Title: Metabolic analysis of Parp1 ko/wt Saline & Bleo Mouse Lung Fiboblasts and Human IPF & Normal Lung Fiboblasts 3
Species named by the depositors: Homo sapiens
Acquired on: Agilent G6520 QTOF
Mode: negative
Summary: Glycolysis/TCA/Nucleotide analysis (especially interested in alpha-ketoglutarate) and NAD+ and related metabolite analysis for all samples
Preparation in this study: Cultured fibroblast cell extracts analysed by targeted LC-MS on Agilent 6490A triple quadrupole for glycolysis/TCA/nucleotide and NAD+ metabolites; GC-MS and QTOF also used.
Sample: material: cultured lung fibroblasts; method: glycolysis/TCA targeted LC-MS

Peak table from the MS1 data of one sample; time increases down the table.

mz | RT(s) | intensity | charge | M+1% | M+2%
171.135 | 1115 | 8.3e2 | - | - | -
233.923 | 1115 | 8.0e2 | - | - | -
433.293 | 1115 | 7.2e2 | - | - | -
114.926 | 1115 | 7.1e2 | - | - | -
495.112 | 1117 | 1.4e3 | - | - | -
258.917 | 1117 | 9.7e2 | - | - | -
172.830 | 1118 | 8.8e2 | - | - | -
281.244 | 1118 | 7.1e2 | - | - | -
257.816 | 1118 | 6.1e2 | - | - | -
346.124 | 1119 | 1.7e3 | - | - | -
176.984 | 1119 | 9.5e2 | - | - | -
299.011 | 1119 | 6.9e2 | - | - | -
170.832 | 1120 | 9.0e2 | - | - | -
479.136 | 1121 | 7.5e2 | - | - | -
275.088 | 1121 | 7.1e2 | - | - | -
513.295 | 1122 | 6.8e2 | - | - | -
235.178 | 1123 | 6.8e2 | - | - | -
136.862 | 1124 | 1.3e3 | - | - | -
176.840 | 1124 | 6.2e2 | - | - | -
489.281 | 1124 | 5.9e2 | - | - | -
229.014 | 1125 | 1.5e3 | - | - | -
176.983 | 1125 | 8.7e2 | - | - | -
168.836 | 1126 | 6.8e2 | - | - | -
230.021 | 1127 | 1.6e3 | - | - | -
173.955 | 1127 | 1.1e3 | - | - | -
192.955 | 1127 | 1.0e3 | - | - | -
258.920 | 1127 | 9.0e2 | - | - | -
234.919 | 1128 | 7.0e2 | - | - | -
171.101 | 1129 | 9.5e2 | - | - | -
227.200 | 1129 | 7.4e2 | - | - | -
234.924 | 1130 | 8.3e2 | - | - | -
303.082 | 1130 | 7.5e2 | - | - | -
1080.006 | 1130 | 6.4e2 | - | - | -
882.020 | 1130 | 6.0e2 | - | - | -
288.909 | 1131 | 1.1e3 | - | - | -
325.017 | 1131 | 1.0e3 | - | - | -
223.021 | 1131 | 6.2e2 | - | - | -
369.018 | 1132 | 1.1e3 | - | - | -
299.082 | 1132 | 6.2e2 | - | - | -
1005.976 | 1133 | 7.3e2 | - | - | -
